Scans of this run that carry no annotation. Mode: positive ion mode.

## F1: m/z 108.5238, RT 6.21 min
74.9462 11
78.9748 8
79.0087 13
84.0102 21
88.0090 29
93.0151 18
94.9502 15
97.0174 75
97.0936 14
97.9861 7
101.9525 7
106.0216 100
107.0130 13

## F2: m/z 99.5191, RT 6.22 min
74.9455 8
75.9991 7
76.9416 5
86.0029 5
88.0118 34
89.0081 14
92.9336 6
92.9556 15
94.9481 7
97.0165 100
98.0139 14

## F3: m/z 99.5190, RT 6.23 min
74.9451 12
79.0040 4
84.9535 3
87.0137 4
87.9951 5
88.0118 26
90.0077 3
92.9128 3
92.9541 11
93.9623 5
94.0097 3
94.9495 3
97.0166 100
98.0142 16

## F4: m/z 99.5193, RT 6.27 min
84.9510 5
88.0116 46
88.0297 21
88.0698 5
88.1188 6
89.0112 10
92.0487 5
92.9532 12
94.9520 10
97.0159 100
97.0562 3
98.0138 42

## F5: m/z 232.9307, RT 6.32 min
84.9666 100
102.9766 15
130.9382 21
158.9331 35
166.9539 20
176.9425 36
179.9746 10
185.9276 10
186.9315 11
194.9519 33
198.9436 9
214.9245 12
222.9461 12
232.9312 12

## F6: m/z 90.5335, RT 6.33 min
76.5230 41
79.0248 13
85.5285 100
88.0116 10
88.0293 53

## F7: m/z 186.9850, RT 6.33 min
79.9430 11
84.9657 21
87.9435 13
102.9760 15
103.9784 13
116.9779 23
117.9815 57
118.9737 100
119.9782 53
120.9692 17
120.9895 12
127.9756 15
173.9824 23
183.0317 13

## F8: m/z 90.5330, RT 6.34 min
79.0270 60
79.1048 28
86.0214 48
87.0098 91
88.0109 40
88.0284 100

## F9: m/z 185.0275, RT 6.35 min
84.9687 33
97.9754 11
101.9579 9
102.9610 13
104.9570 13
116.9776 100
117.9840 76
118.9730 14
119.9622 11
127.9768 12
134.9888 12
138.9563 14
142.9877 11
174.9084 10

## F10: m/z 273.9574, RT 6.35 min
84.9666 100
102.9749 12
130.9376 21
156.9010 16
158.9296 47
170.9456 18
172.9564 12
179.0587 22
194.9519 28
214.9283 28
215.9267 16
233.9413 19
250.9404 48
260.8129 15

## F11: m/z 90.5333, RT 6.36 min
74.9832 44
77.0134 57
79.0247 30
85.0098 38
87.0123 100
88.0325 36
88.0810 38

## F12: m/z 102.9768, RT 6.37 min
74.9833 9
77.0219 11
77.9038 3
79.0262 32
81.0362 4
84.9654 6
86.0286 10
87.9112 6
87.9369 4
88.0300 100
97.0343 60
98.0335 9
100.0107 4
102.9758 5

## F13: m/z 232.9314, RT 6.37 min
84.9673 100
102.9774 26
112.9287 9
120.9878 23
126.9417 9
148.9476 14
158.9344 34
166.9566 8
170.1177 8
170.9681 8
172.9066 8
176.9413 23
194.9511 17
228.9418 10

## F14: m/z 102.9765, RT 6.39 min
77.0211 6
78.0197 3
79.0270 18
80.0415 3
84.9291 2
84.9674 3
86.0286 4
88.0307 100
90.0254 5
97.0357 42
97.0905 2
98.0287 4

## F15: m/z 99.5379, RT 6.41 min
80.0026 14
83.0058 19
87.0126 16
88.0280 17
90.0045 6
92.9545 29
94.9416 11
96.0159 10
97.0157 100
97.0361 26
98.0149 15

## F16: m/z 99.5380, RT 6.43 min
74.9455 33
75.9452 14
79.0699 17
87.0121 65
90.9526 7
92.9574 23
93.9568 15
95.0171 10
96.0167 59
97.0171 100
98.0162 14

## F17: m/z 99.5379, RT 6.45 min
79.0071 10
79.0292 11
80.0050 10
84.9553 12
86.0194 11
87.0117 38
88.0082 17
88.0300 10
90.9531 32
94.0145 9
96.0167 55
97.0167 100
97.0341 43
98.0121 23

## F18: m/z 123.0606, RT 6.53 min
75.0145 13
80.0568 78
82.0740 12
84.9677 20
88.0283 38
90.9553 28
96.0512 25
97.0328 14
98.0574 12
99.9544 26
100.9500 12
117.9459 16
120.0451 15
123.0616 100

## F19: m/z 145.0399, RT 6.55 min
79.0077 7
81.0005 17
84.9663 100
97.0132 28
99.0106 14
102.9768 8
104.0180 21
116.9780 8
120.9905 8
121.9747 10
122.0247 29
123.9681 8
124.0213 11
139.0029 8

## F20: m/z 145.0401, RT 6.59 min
79.0056 13
80.9994 25
84.9664 53
97.0130 17
99.0115 43
100.9892 8
101.9561 8
117.0212 19
120.9863 14
121.9426 8
121.9708 50
122.0251 100
123.0290 11
124.0235 16

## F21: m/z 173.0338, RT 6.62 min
79.0040 33
84.9661 33
89.9464 20
90.9115 23
97.0136 33
99.0100 78
118.9878 22
122.0243 100
125.9651 23
127.0034 27
131.0119 22
132.0090 25
148.9865 30
150.0183 56

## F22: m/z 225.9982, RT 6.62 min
101.9574 12
113.9712 12
116.9769 21
118.9510 21
120.9596 11
120.9843 10
138.9669 11
156.9754 19
163.9463 11
166.9642 14
174.9891 100
178.9817 11
184.9713 70
210.9414 14

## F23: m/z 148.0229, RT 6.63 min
79.0040 56
81.0024 11
82.9969 12
84.9682 16
88.9877 12
89.0001 22
97.0144 56
99.0080 38
101.0087 11
102.9734 18
120.0307 15
123.9689 13
124.0201 100
128.9629 11

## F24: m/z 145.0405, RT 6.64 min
81.0003 8
84.9666 44
86.0087 10
86.1031 8
97.0154 8
98.9579 12
99.0099 23
102.9745 19
104.0102 10
117.0198 14
121.9722 31
122.0260 100
138.9953 9
140.9545 11

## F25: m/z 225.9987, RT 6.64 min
84.9664 25
101.9575 29
114.9772 18
116.9790 55
118.9508 27
118.9708 20
135.9475 19
156.9772 48
166.9652 19
174.9891 63
175.9877 11
178.9838 12
184.9728 100
185.9726 16

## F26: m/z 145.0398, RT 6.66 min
76.9343 11
79.0036 21
81.0002 17
84.9672 72
85.9675 11
97.0123 26
99.0097 26
100.1221 13
117.9868 15
121.9704 34
122.0257 100
123.9689 16
124.0192 27
131.9664 13

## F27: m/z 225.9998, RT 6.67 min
84.9654 38
116.9762 36
117.9899 12
118.9490 13
119.9690 21
136.9503 10
138.9673 15
146.9711 14
156.8923 11
156.9825 10
174.9884 100
181.9506 10
184.9731 34
203.9419 11

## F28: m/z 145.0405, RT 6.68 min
79.0024 24
80.9992 12
84.9672 57
97.0108 22
99.0100 18
99.0265 11
102.9788 9
104.0125 13
120.9907 10
121.9722 18
122.0261 100
123.9686 18
130.0350 8
140.0359 11

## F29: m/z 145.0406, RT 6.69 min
79.0065 11
81.0006 25
84.9668 78
97.0140 17
99.0093 17
100.0845 7
104.0154 15
117.0200 10
121.9720 42
122.0238 100
124.0214 10
131.9725 22
133.9824 12
142.0309 9

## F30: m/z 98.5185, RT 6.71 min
80.0563 5
86.0157 6
87.0120 75
87.0660 8
88.0125 7
88.0312 5
89.0348 3
89.9693 6
90.9538 24
92.9520 6
93.9570 3
94.9458 4
96.0158 100
97.0167 14

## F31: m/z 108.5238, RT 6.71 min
75.0053 13
76.0042 10
77.0077 14
78.0078 15
86.0133 29
87.0121 100
88.0105 9
89.0100 14
95.0167 26
95.0325 10
96.0154 88
100.9539 9
105.0231 9
106.0243 12

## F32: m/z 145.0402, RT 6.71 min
79.0060 17
81.0007 10
84.0470 10
84.9668 80
97.0104 14
99.0102 19
104.0165 10
106.0119 7
119.0234 10
121.9741 8
121.9960 8
122.0244 100
123.0219 11
128.0552 8

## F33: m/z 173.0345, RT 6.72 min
79.0038 27
81.0005 29
84.9670 47
88.0189 18
97.0144 29
99.0093 37
107.9611 10
120.9918 10
122.0251 100
125.9630 12
127.0048 19
130.9716 11
132.0091 11
150.0177 13

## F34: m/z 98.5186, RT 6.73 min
78.0027 14
84.0096 28
87.0113 77
88.0137 20
88.0299 7
90.9539 47
94.9978 9
96.0160 100
97.0171 20

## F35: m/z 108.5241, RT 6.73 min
75.0041 8
78.0053 16
85.9930 13
86.0136 14
87.0105 79
88.9589 17
91.9441 9
93.0154 8
94.0183 9
95.0150 6
96.0154 100
104.0038 20

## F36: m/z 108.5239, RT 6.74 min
77.0104 7
78.0087 10
86.0132 14
87.0115 83
90.9542 8
93.0150 9
94.9943 4
95.0125 4
95.8934 5
95.9883 6
96.0154 100
97.0149 16
105.0212 17
106.0222 5

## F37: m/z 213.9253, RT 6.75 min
84.9665 100
96.9777 6
102.9769 34
142.9843 9
143.9922 7
163.9625 8
168.9690 8
172.9757 7
180.9706 6
186.9377 10
195.9215 11
197.0126 7
206.9504 8
213.9250 9

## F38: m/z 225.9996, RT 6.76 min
84.9681 16
90.9558 13
113.9708 13
116.9778 17
118.9473 18
126.9739 16
133.9574 11
136.9573 41
156.9837 12
174.9900 100
181.9484 12
184.9731 93
185.9731 12
202.9848 19

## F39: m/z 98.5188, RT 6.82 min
74.9995 5
78.0050 7
78.1071 6
84.0082 8
86.0115 6
87.0109 100
88.0119 6
90.9529 15
96.0151 66
97.0182 25

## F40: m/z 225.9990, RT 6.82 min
78.8863 8
84.9679 18
118.9481 23
118.9714 13
131.9806 8
136.9571 12
156.9785 14
161.9510 10
168.9351 8
174.9886 80
176.9837 8
180.9597 13
184.9746 100
202.9783 9

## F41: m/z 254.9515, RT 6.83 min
84.9670 33
167.9230 46
169.9394 26
183.9195 40
186.9381 22
195.9158 33
201.9268 44
203.9428 83
204.9486 45
213.9229 30
214.9235 38
234.9554 100
236.9384 25
252.9593 59

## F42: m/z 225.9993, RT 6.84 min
102.9581 18
114.9775 28
116.9768 45
118.9459 23
136.9577 42
154.9678 43
156.9796 27
158.9968 23
159.9763 23
174.9891 93
178.9856 15
184.9737 100
189.9617 17
193.0046 22

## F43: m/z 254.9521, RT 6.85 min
167.9188 32
168.9322 39
169.9356 48
174.9875 23
183.9170 37
184.9847 21
186.9368 23
201.9270 82
203.9413 73
204.9500 74
213.9292 59
219.9332 26
234.9562 100
252.9525 46

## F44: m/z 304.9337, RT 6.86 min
184.2278 8
199.9528 7
213.9048 7
228.8860 9
245.8969 10
263.9074 100
264.9012 11
265.8988 10
269.9029 7
281.9172 18
282.9186 8
283.8840 7
283.9147 8
302.8364 7

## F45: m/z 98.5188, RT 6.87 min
74.9438 7
78.0065 13
87.0107 100
88.9601 5
90.9536 28
95.0290 5
96.0152 67
96.9997 8

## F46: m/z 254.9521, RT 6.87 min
102.9731 16
168.9256 17
176.9902 16
186.9393 35
201.9269 28
203.9420 29
204.9415 35
213.9262 23
214.9284 17
216.9422 22
217.9357 26
231.9370 51
234.9540 100
252.9567 31

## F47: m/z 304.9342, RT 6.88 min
187.8652 5
196.8872 7
202.9540 5
207.9561 6
227.8874 9
237.8848 5
243.9017 6
245.8962 10
246.8955 8
261.9129 7
263.9092 100
264.9085 13
266.9001 6
281.9122 18

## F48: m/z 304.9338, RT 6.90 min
141.0286 7
193.9189 8
227.8938 8
228.0502 7
246.9084 10
256.1787 10
259.9337 9
262.9387 12
263.9067 100
264.9087 18
274.9172 9
281.9126 21
288.1342 8
289.8744 10

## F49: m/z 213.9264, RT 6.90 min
82.0746 8
84.9666 100
85.9736 6
102.9745 14
115.9670 7
133.9767 7
142.9875 6
169.9315 12
170.9665 9
174.9932 7
178.9594 9
183.9133 7
194.9436 8
203.9424 9

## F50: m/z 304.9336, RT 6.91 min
84.9688 14
208.8914 6
220.9312 6
227.8861 9
237.8824 8
241.1465 6
245.9004 7
256.9026 7
260.9196 9
261.9097 10
263.9062 100
265.9037 12
271.9257 6
281.9185 22

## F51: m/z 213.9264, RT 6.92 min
84.9660 100
89.9644 9
100.9918 8
102.9792 13
125.9900 17
163.1214 12
169.9371 12
180.9288 13
182.9495 9
186.9355 15
201.9298 10
203.9415 13
204.9524 17
206.9462 11

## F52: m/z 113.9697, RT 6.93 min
89.9450 4
90.0263 3
90.9542 100
97.0175 3
99.9522 2
100.9496 10
107.9359 3
108.0200 4
108.9645 25
113.9689 3

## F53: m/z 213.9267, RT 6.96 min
84.9667 100
85.9706 5
101.9968 5
102.9753 18
120.9874 11
133.0092 5
133.9875 9
143.9996 6
173.9366 11
179.9286 6
186.9433 7
191.2170 5
203.9407 7
204.9507 11

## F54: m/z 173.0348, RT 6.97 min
80.9988 22
84.9651 59
89.9464 17
91.0594 26
94.9971 17
99.0120 25
102.9762 18
104.0123 35
122.0253 100
127.0041 22
132.0065 56
148.9827 25
150.0161 32
156.9673 22

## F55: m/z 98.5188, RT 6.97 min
77.0210 12
80.0394 10
87.0111 100
88.0297 10
90.9560 47
93.0136 9
94.0148 10
95.9586 8
96.0146 57
97.0166 18

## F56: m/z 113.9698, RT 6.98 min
89.9568 4
90.0250 4
90.8867 4
90.9549 100
91.9543 5
93.9634 3
100.9489 14
102.0220 4
108.9657 26
109.0158 3
110.9876 3
112.0796 3
113.9709 5

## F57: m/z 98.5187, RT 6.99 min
74.9451 6
75.0056 7
78.0064 9
84.0091 5
85.0095 5
87.0110 100
88.0303 6
90.9541 31
92.9560 5
93.0137 7
95.9302 7
95.9596 7
96.0165 68
97.0165 25

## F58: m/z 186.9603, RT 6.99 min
84.9653 34
90.9558 78
91.0605 15
100.9498 19
102.9775 12
108.9643 19
113.9696 12
116.9811 14
118.9480 100
125.9665 20
131.9794 16
135.9493 18
136.9589 31
154.9656 15

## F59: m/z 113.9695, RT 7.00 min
90.9536 100
94.9969 5
96.0165 6
96.0882 4
97.0271 8
99.0140 9
100.0167 8
100.9495 17
101.0230 4
107.9675 4
108.0188 4
108.9645 42
109.0179 4
113.9680 17

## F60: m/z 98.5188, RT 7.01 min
85.0142 7
86.0134 5
87.0117 92
88.0146 8
88.8982 4
90.9542 19
95.0206 18
95.9957 6
96.0166 100
97.0156 11

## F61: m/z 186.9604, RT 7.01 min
84.9645 65
90.9546 35
100.9539 17
118.9459 43
118.9747 14
120.9909 17
131.9804 22
135.9494 31
136.9583 100
145.9346 15
153.9603 17
154.9753 23
158.0200 14
163.9460 18

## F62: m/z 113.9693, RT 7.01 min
74.9450 3
86.0274 4
90.1152 4
90.9543 100
91.9574 5
92.9540 2
96.0739 2
96.0854 4
97.0189 4
100.9502 3
108.9636 23
110.9654 3
113.9691 13

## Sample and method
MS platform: impact
Run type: blank
Method: LC-MS C18 positive ESI, maXis Impact
